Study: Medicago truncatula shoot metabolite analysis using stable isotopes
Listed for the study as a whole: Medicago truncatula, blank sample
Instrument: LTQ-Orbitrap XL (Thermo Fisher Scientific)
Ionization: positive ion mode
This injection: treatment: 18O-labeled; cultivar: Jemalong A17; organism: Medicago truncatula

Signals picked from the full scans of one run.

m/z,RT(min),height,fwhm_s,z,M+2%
221.059,7.03,2.4e5,7,-,-
278.087,7.03,2.2e5,6,-,-
459.183,7.03,1.9e5,6,-,-
113.133,7.03,1.7e5,27,-,-
443.115,7.03,1.6e5,9,-,-
198.097,7.03,1.5e5,7,-,-
173.042,7.03,1.4e5,13,-,-
263.053,7.06,7.1e5,6,-,-
431.188,7.06,6.8e5,7,1,13
101.060,7.06,6.7e5,10,-,-
204.087,7.06,5.5e5,6,-,-
212.113,7.06,3.8e5,7,-,-
217.068,7.06,3.6e5,7,-,-
119.070,7.06,3.6e5,9,-,-
245.060,7.06,3.3e5,6,-,-
354.025,7.06,3.0e5,7,-,-
210.080,7.06,2.9e5,6,-,-
207.123,7.06,2.9e5,6,-,-
145.099,7.06,2.9e5,6,-,-
357.151,7.06,2.2e5,6,-,-
112.051,7.06,2.1e5,4,-,-
124.039,7.06,2.1e5,7,-,-
174.087,7.06,2.0e5,7,-,-
479.226,7.06,1.9e5,6,-,-
355.033,7.06,1.8e5,4,-,-
348.140,7.06,1.5e5,6,-,-
235.093,7.06,1.5e5,7,-,-
313.150,7.06,1.2e5,7,-,-
425.177,7.06,1.2e5,4,-,-
475.189,7.06,1.1e5,7,-,-
192.050,7.08,7.0e5,4,-,-
263.099,7.08,6.8e5,6,-,-
662.215,7.08,6.8e5,6,1,-
664.117,7.08,6.6e5,6,-,-
403.135,7.08,6.6e5,6,1,-
112.087,7.08,6.3e5,7,-,-
180.069,7.08,6.2e5,6,-,-
147.096,7.08,6.0e5,4,-,-
300.129,7.08,6.0e5,6,-,-
503.209,7.08,6.0e5,6,-,-
249.072,7.08,6.0e5,6,-,-
175.072,7.08,5.8e5,6,-,-
353.156,7.08,5.8e5,4,-,-
152.057,7.08,5.6e5,4,-,-
145.050,7.08,5.5e5,9,-,-
295.103,7.08,5.0e5,6,-,-
133.050,7.08,4.9e5,9,-,-
307.083,7.08,4.8e5,6,-,-
356.119,7.08,4.7e5,4,-,-
279.157,7.08,4.5e5,4,-,-
265.092,7.08,4.0e5,6,-,-
232.118,7.08,3.7e5,6,-,-
107.070,7.08,3.5e5,6,-,-
137.065,7.08,3.4e5,4,-,-
335.095,7.08,3.3e5,9,-,-
361.054,7.08,3.3e5,7,-,-
167.093,7.08,3.2e5,6,-,-
238.092,7.08,3.2e5,7,-,-
148.072,7.08,3.2e5,4,-,-
464.188,7.08,3.2e5,4,-,-
219.098,7.08,3.0e5,6,-,-
282.120,7.08,2.9e5,4,-,-
212.103,7.08,2.9e5,6,-,-
313.113,7.08,2.9e5,6,-,-
284.098,7.08,2.7e5,6,-,-
189.076,7.08,2.7e5,4,-,-
177.040,7.08,2.6e5,4,-,-
312.131,7.08,2.6e5,7,-,-
291.105,7.08,2.5e5,9,-,-
148.097,7.08,2.4e5,6,-,-
172.060,7.08,2.4e5,6,-,-
271.177,7.08,2.4e5,6,-,-
105.055,7.08,2.4e5,9,-,-
175.060,7.08,2.4e5,6,-,-
338.102,7.08,2.4e5,7,-,-
328.161,7.08,2.2e5,8,-,-
146.045,7.08,2.2e5,7,-,-
267.073,7.08,2.2e5,6,-,-
374.166,7.08,2.1e5,6,-,-
288.108,7.08,2.1e5,12,-,-
148.108,7.08,2.1e5,6,-,-
517.188,7.08,2.0e5,6,-,-
233.113,7.08,2.0e5,6,-,-
305.087,7.08,2.0e5,4,-,-
445.230,7.08,1.9e5,6,-,-
199.052,7.08,1.9e5,4,-,-
455.151,7.08,1.9e5,7,-,-
219.134,7.08,1.8e5,4,-,-
314.145,7.08,1.7e5,6,-,-
277.103,7.08,1.6e5,4,-,-
219.087,7.08,1.6e5,6,-,-
174.040,7.08,1.6e5,4,-,-
624.235,7.08,1.6e5,6,-,-
325.044,7.08,1.6e5,6,-,-
151.097,7.08,1.6e5,7,-,-
222.080,7.08,1.6e5,7,-,-
667.170,7.08,1.5e5,7,-,-
165.076,7.08,1.5e5,10,-,-
128.071,7.08,1.4e5,10,-,-
357.139,7.08,1.3e5,4,-,-
331.143,7.08,1.3e5,7,-,-
102.091,7.08,1.3e5,9,-,-
143.082,7.08,1.3e5,9,-,-
200.228,7.08,1.2e5,9,-,-
683.144,7.08,1.2e5,6,-,-
305.083,7.08,1.2e5,9,-,-
303.167,7.08,1.1e5,6,-,-
140.082,7.08,1.1e5,6,-,-
206.091,7.08,1.1e5,4,-,-
577.318,7.08,1.1e5,13,-,-
308.086,7.11,6.8e5,6,2,-
346.125,7.11,3.9e5,6,-,-
345.080,7.11,3.4e5,6,-,-
309.088,7.11,3.1e5,7,1,-
343.198,7.11,3.1e5,10,-,-
615.164,7.11,2.8e5,6,-,-
344.134,7.11,2.6e5,4,-,-
188.092,7.11,2.3e5,8,-,-
131.090,7.11,2.3e5,9,-,-
233.077,7.11,1.7e5,4,-,-
617.169,7.11,1.5e5,6,-,-
416.213,7.13,6.7e5,7,1,15
440.177,7.13,3.2e5,7,1,-
386.203,7.13,2.4e5,6,-,-
430.192,7.13,2.1e5,6,-,-
162.018,7.13,1.6e5,12,-,-
206.102,7.13,1.2e5,16,-,-
339.060,7.13,1.2e5,28,-,-
400.182,7.13,1.1e5,6,-,-
342.176,7.15,3.2e5,7,-,-
152.071,7.15,2.4e5,7,-,-
170.034,7.15,2.2e5,13,-,-
342.140,7.15,2.0e5,10,-,-
323.029,7.15,1.3e5,25,-,-
119.083,7.15,1.2e5,6,-,-
460.203,7.18,2.7e5,7,-,-
275.053,7.18,2.6e5,15,1,13
369.151,7.18,1.3e5,11,-,-
254.124,7.20,5.4e5,15,1,10
308.091,7.20,5.0e5,12,-,-
310.096,7.20,3.5e5,12,1,16
237.097,7.20,3.0e5,15,1,-
154.061,7.20,1.2e5,11,-,-
238.074,7.20,1.1e5,8,-,-
259.079,7.23,4.4e5,15,1,11
136.034,7.23,1.0e5,33,-,-
124.526,7.25,1.4e5,28,-,-
326.145,7.25,1.2e5,28,-,-
195.088,7.28,5.1e5,28,-,-
217.130,7.31,5.5e5,8,1,4
163.133,7.31,2.4e5,231,-,-
365.106,7.31,2.1e5,33,1,-
211.097,7.31,1.3e5,440,-,-
315.228,7.33,2.0e5,13,1,-
301.212,7.36,2.4e5,20,1,-
155.043,7.44,1.5e5,30,-,-
202.180,7.47,1.7e5,17,-,-
171.149,7.50,4.2e5,247,-,-
235.181,7.53,1.1e5,222,-,-
283.114,7.56,3.2e5,23,1,10
288.069,7.56,1.2e5,21,-,-
266.087,7.62,1.1e5,21,-,-
256.139,7.77,3.1e5,60,-,-
261.095,7.77,2.4e5,61,-,-
138.055,7.85,4.5e5,26,-,-
102.055,7.88,5.7e5,55,-,-
195.088,7.88,4.9e5,17,-,-
239.113,7.88,2.7e5,64,1,-
218.981,7.94,1.2e5,33,-,-
312.129,8.02,1.1e5,52,1,14
291.105,8.02,1.1e5,71,-,-
133.032,8.08,1.7e5,19,-,-
224.065,8.08,1.4e5,28,1,-
205.082,8.17,5.5e5,9,-,-
195.088,8.20,5.4e5,16,-,-
195.088,8.34,4.5e5,24,-,-
263.088,8.34,2.9e5,36,1,10
136.062,8.65,1.2e5,33,-,-
205.085,8.65,1.2e5,21,-,-
125.986,8.68,3.5e5,107,-,-
227.064,8.68,2.5e5,32,1,6
150.058,8.81,5.2e5,11,-,-
315.093,8.84,1.3e5,74,2,-
215.016,8.87,4.0e5,29,1,6
150.058,8.90,5.0e5,16,-,-
210.061,8.90,4.2e5,25,1,6
193.034,8.90,1.1e5,29,-,-
158.118,8.97,5.6e5,12,1,-
195.088,9.07,4.5e5,10,-,-
125.986,9.07,3.4e5,10,-,-
314.091,9.07,1.2e5,79,2,-
186.956,9.17,2.3e5,8,-,-
232.980,9.17,1.5e5,10,-,-
131.129,9.17,1.4e5,8,-,-
158.961,9.17,1.2e5,8,-,-
162.076,9.21,3.2e5,21,1,-
158.003,9.21,1.6e5,135,-,-
125.986,9.24,3.7e5,12,-,-
167.013,9.24,1.6e5,157,1,-
102.055,9.34,3.4e5,17,-,-
